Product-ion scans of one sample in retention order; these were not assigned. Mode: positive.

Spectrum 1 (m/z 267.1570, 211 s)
267.1592 100
249.1532 12
209.1218 11
157.0813 10
95.0492 10
262.1003 10
243.0860 9
173.0917 9
249.1940 8
226.1216 8
233.1440 8
177.1279 8
205.0704 7
208.1343 7

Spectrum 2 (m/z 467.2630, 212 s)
467.2606 100
465.2507 33
251.1186 16
139.0484 10
309.1241 10
178.0010 8
209.1016 8
448.2452 7
391.2889 7
94.0292 7
265.1899 7
365.1977 7
429.2362 7
108.0494 7

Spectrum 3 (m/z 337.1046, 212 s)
335.1847 100
193.0936 23
273.1861 23
223.1457 19
307.1051 18
153.0864 18
176.0628 18
135.0821 17
167.1117 17
97.1051 17
203.1248 15
321.1888 15
191.0598 15
319.1911 14

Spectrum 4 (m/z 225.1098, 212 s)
165.0690 100
109.1051 56
95.0464 53
155.9946 53
99.0473 48
139.1160 48
208.1562 47
105.0734 44
101.0650 42
213.1047 35
179.9779 29
207.1336 26
222.0726 20

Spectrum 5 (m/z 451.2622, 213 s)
451.2653 100
449.2203 17
393.2238 10
435.2677 8
207.0992 7
206.0883 6
433.2663 6
449.2903 6
298.0384 6
432.2401 6
165.0883 6
333.1735 6
267.1242 5
434.2723 5

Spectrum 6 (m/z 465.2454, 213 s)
465.2477 100
463.2412 46
251.1281 16
352.1727 11
159.0910 10
267.1610 9
309.1666 9
231.1495 9
167.0675 9
197.1228 7
254.1321 7
413.2274 7
431.2061 7
311.1957 7

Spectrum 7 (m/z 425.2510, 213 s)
425.2488 100
423.2341 63
391.2489 43
363.1805 40
423.1996 35
128.0832 31
192.0778 30
120.0804 28
252.1303 28
217.1239 28
175.1156 27
134.0953 26
313.2354 25
201.0827 24

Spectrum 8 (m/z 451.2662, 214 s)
451.2675 100
449.2523 30
449.2141 18
433.2562 15
188.0856 7
338.1161 7
167.0694 6
177.0562 6
435.2682 6
113.0580 6
133.0969 6
179.1067 6
237.1066 6
126.0616 6

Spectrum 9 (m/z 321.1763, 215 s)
321.1727 100
277.0686 31
303.1931 27
101.0711 26
136.0872 24
82.0704 22
202.9979 21
255.0537 21
120.0856 20
285.1486 20
121.0392 20
305.2084 19
237.1035 18
158.0735 18

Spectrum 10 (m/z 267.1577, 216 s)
206.0917 100
249.1408 87
192.0771 85
265.1388 80
99.0805 77
180.1697 76
136.0583 72
135.1068 69
93.0716 66
127.0782 65
145.0951 59
163.0516 59
204.0773 59
243.1010 59

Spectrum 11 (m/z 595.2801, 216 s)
307.1680 100
593.3284 65
309.1683 52
349.1911 52
343.0967 46
406.2392 45
331.1626 42
225.1128 41
259.0874 40
478.2805 40
116.0441 39
283.1591 39
361.1762 39
367.1682 39

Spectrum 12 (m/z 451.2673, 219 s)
451.2673 100
449.2498 23
449.2086 15
433.2511 5
208.1472 5
185.0822 5
295.1487 5
393.2348 5
175.0732 4
435.2686 4
251.1231 4
206.1212 4
97.0636 4
270.1922 4

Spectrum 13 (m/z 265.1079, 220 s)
205.0910 100
249.1516 66
143.0866 42
113.0978 39
218.9688 39
180.1144 34
183.1044 34
167.1058 33
187.0760 33
119.0876 32
229.1674 31
107.0903 30
173.0712 29
203.1711 29

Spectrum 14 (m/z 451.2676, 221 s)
451.2670 100
449.2574 30
449.2245 12
433.2687 7
193.1244 6
431.2477 5
433.2384 5
432.2508 5
249.1112 5
231.1444 4
205.0959 4
209.0889 4
333.1621 4
434.2574 4

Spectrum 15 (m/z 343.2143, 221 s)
163.0740 100
181.0497 49
143.1065 38
325.1975 31
327.1825 30
264.0844 28
95.0883 26
280.2298 25
307.1512 24
98.0670 23
193.1637 22
97.1056 21
161.1277 21
170.0790 20

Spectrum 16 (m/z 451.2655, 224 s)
451.2665 100
449.2595 21
335.1850 12
449.2258 12
433.2488 9
261.1323 7
434.2549 6
109.0625 5
285.0818 5
204.0813 5
253.1501 4
332.1166 4
246.1499 4
107.0849 4

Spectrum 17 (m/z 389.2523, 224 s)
389.2534 100
371.1938 8
354.2443 8
139.0542 7
226.1450 7
177.0568 7
373.2000 7
272.1287 7
353.2476 7
91.0523 6
159.0813 6
277.0508 6
356.2042 6
354.2108 6

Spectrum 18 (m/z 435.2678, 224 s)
435.2734 100
433.2209 25
433.2615 20
233.1151 15
167.0714 13
285.0685 11
417.2239 9
176.1241 9
417.2678 9
157.1033 9
265.1080 9
337.1502 9
291.1942 8
201.1636 8

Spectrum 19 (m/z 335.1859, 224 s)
335.1906 100
125.0601 28
123.0822 22
137.0941 21
257.1883 21
236.1289 20
139.1110 20
317.2065 18
333.1335 18
209.1180 17
125.0917 17
301.1679 16
107.0691 16
189.1217 16

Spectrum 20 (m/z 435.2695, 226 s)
435.2657 100
167.0702 27
433.2645 23
433.1759 17
265.0978 15
173.1220 14
417.2229 14
255.1790 13
211.0954 12
401.1581 12
214.9874 11
240.1058 11
318.1057 11
235.0954 11

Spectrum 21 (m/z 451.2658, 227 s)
451.2674 100
449.2553 55
433.2613 14
435.2498 11
299.0947 9
434.2722 9
239.1144 9
85.0665 7
251.1328 7
273.1077 6
262.1940 6
449.2047 6
159.0844 6
267.1599 6

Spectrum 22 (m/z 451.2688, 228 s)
451.2670 100
449.2473 29
433.2552 8
251.1331 8
299.0879 7
335.1899 7
362.2425 6
333.1777 6
277.1279 6
211.1427 5
91.0580 5
267.1566 5
153.0547 5
183.0984 5

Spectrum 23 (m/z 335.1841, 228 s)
335.1808 100
167.0716 25
333.1674 17
169.1298 14
109.0634 12
130.0551 11
215.0895 10
151.0996 9
84.0795 9
253.0571 9
155.1064 9
314.1170 9
111.0799 8
115.0350 8

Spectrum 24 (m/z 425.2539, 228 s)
423.2332 100
425.2570 35
275.1301 22
281.1368 22
99.0802 22
163.0745 21
251.1243 20
378.2727 19
305.2084 18
97.0378 18
279.1236 17
125.0911 15
423.2919 15
261.1154 14

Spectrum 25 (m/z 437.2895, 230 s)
437.2907 100
435.2722 33
435.2321 14
419.2729 8
377.2319 8
127.0782 7
417.2628 6
193.0848 6
214.1171 5
289.1454 5
175.1158 5
149.1378 5
187.0780 5
358.1995 5

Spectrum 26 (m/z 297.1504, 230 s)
297.1512 100
99.0820 28
125.1013 27
257.2458 24
295.1871 22
237.0893 19
218.0827 16
211.0818 16
189.1094 15
211.1298 15
209.1109 13
271.0967 13
240.0140 12
205.1264 12

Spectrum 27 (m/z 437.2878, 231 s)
437.2906 100
435.2434 26
435.2714 18
420.2813 6
417.2413 5
377.2339 5
237.1586 4
183.0985 4
179.0656 3
229.1101 3
419.2516 3
163.0720 3
299.2005 3
350.0159 3

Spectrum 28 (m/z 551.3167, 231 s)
551.3185 100
549.3079 60
549.2665 45
133.0904 29
534.3278 16
489.2700 16
323.0890 15
549.3865 14
310.0748 14
340.9305 14
266.1648 14
145.1025 13
533.3195 13
157.0629 13

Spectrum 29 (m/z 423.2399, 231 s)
423.2388 100
421.2556 35
421.2282 31
169.0867 20
329.1759 19
217.1295 19
387.1877 18
405.2314 18
261.0731 18
351.2214 18
187.1406 18
363.2103 16
143.0713 16
143.1038 16

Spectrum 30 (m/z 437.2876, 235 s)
437.2868 100
435.2635 21
419.2762 10
421.2623 4
377.2418 4
335.1846 3
161.1020 3
378.2496 3
417.2397 3
265.1604 3
111.0795 3
137.0583 3
139.0723 3
209.1109 3

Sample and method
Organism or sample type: Homo sapiens
Acquired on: maXis
Preparation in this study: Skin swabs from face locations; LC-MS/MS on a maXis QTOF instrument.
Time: day 1, 0 hours after first use
Material: facial skin swab
Treatment: Colgate facial cleanser
Study: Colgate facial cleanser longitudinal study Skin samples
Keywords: Facial cleanser, skin, temporal
